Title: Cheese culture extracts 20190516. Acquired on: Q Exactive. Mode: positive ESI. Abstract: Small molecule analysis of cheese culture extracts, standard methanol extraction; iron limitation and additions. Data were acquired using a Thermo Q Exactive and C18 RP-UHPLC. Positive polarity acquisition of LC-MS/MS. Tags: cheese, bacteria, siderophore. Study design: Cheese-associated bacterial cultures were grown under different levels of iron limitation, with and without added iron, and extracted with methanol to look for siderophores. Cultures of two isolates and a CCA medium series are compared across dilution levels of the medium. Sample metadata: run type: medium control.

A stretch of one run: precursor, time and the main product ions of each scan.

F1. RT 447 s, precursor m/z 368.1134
205.0574 / 999
203.0527 / 858
368.1136 / 517
185.0423 / 413
187.0468 / 373
204.0563 / 355
186.0457 / 196
206.0605 / 116
188.0495 / 31
190.2130 / 19

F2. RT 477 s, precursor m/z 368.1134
205.0573 / 999
203.0526 / 801
368.1143 / 525
204.0563 / 392
185.0422 / 380
187.0466 / 357
186.0453 / 172
206.0611 / 91
188.0505 / 55
113.9841 / 25

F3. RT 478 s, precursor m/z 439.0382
96.9219 / 999
365.1063 / 330
203.0541 / 109
381.0809 / 64
185.0435 / 51
95.0856 / 42
174.9446 / 41
359.0045 / 41
142.1364 / 36
79.8901 / 33

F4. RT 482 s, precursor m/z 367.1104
203.0526 / 999
204.0562 / 831
367.1107 / 750
185.0421 / 443
205.0573 / 369
186.0455 / 341
187.0466 / 132

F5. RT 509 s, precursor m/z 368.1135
205.0572 / 999
203.0526 / 911
368.1135 / 584
185.0423 / 468
204.0562 / 466
187.0468 / 392
186.0457 / 221
206.0603 / 141
188.0505 / 43
107.0858 / 23

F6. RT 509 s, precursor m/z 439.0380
96.9219 / 999
365.1060 / 317
203.0526 / 123
381.0807 / 66
185.0421 / 40
85.1016 / 32
409.9510 / 29
95.0854 / 28
231.8366 / 25
71.0862 / 25

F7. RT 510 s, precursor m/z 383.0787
383.0807 / 999
109.1015 / 143
95.0857 / 128
71.0498 / 101
115.0872 / 75
57.0704 / 74
242.2238 / 72
280.2141 / 72
69.0704 / 70
203.0144 / 70

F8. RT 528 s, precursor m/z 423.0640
365.1059 / 999
203.0527 / 475
185.0422 / 230
366.1112 / 73
80.9483 / 29
204.0574 / 18
211.8182 / 11
250.7830 / 11
57.0707 / 11

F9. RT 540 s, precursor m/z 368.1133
205.0574 / 999
203.0526 / 935
368.1135 / 746
185.0422 / 533
204.0564 / 423
187.0466 / 394
186.0461 / 196
206.0610 / 161
188.0507 / 32
297.9611 / 25

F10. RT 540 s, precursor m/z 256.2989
256.3004 / 999
60.0813 / 58
71.0861 / 34
242.8474 / 29
57.0704 / 26
78.9385 / 26
50.0632 / 20

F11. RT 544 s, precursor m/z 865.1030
365.1055 / 999
203.0526 / 391
185.0424 / 178
260.3262 / 52
222.9439 / 52

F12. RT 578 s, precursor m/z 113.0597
113.0599 / 999
70.0656 / 376
96.0811 / 338
86.0603 / 336
57.0704 / 332
67.0546 / 298
71.0859 / 240
71.0605 / 217
72.0445 / 182
95.0489 / 164

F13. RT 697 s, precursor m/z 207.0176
115.9642 / 999
133.9748 / 520
184.0018 / 197
156.9911 / 112
165.9913 / 84
116.9721 / 63
207.0177 / 28
84.9458 / 17
165.1142 / 16
142.9758 / 14

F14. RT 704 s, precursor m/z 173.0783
173.0794 / 999
149.9403 / 107
86.0603 / 105
130.0610 / 93
90.9035 / 68
131.0854 / 66
167.9514 / 56
145.1021 / 50
57.9125 / 39

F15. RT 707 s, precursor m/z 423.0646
365.1060 / 999
203.0526 / 345
185.0422 / 187
80.9482 / 45
366.1094 / 38
54.8907 / 13

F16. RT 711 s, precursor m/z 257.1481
140.0683 / 999
257.1473 / 126
80.9481 / 104
74.0968 / 47
90.9767 / 40
141.0711 / 29
199.0972 / 27
120.9871 / 26
178.9114 / 23
61.9944 / 18
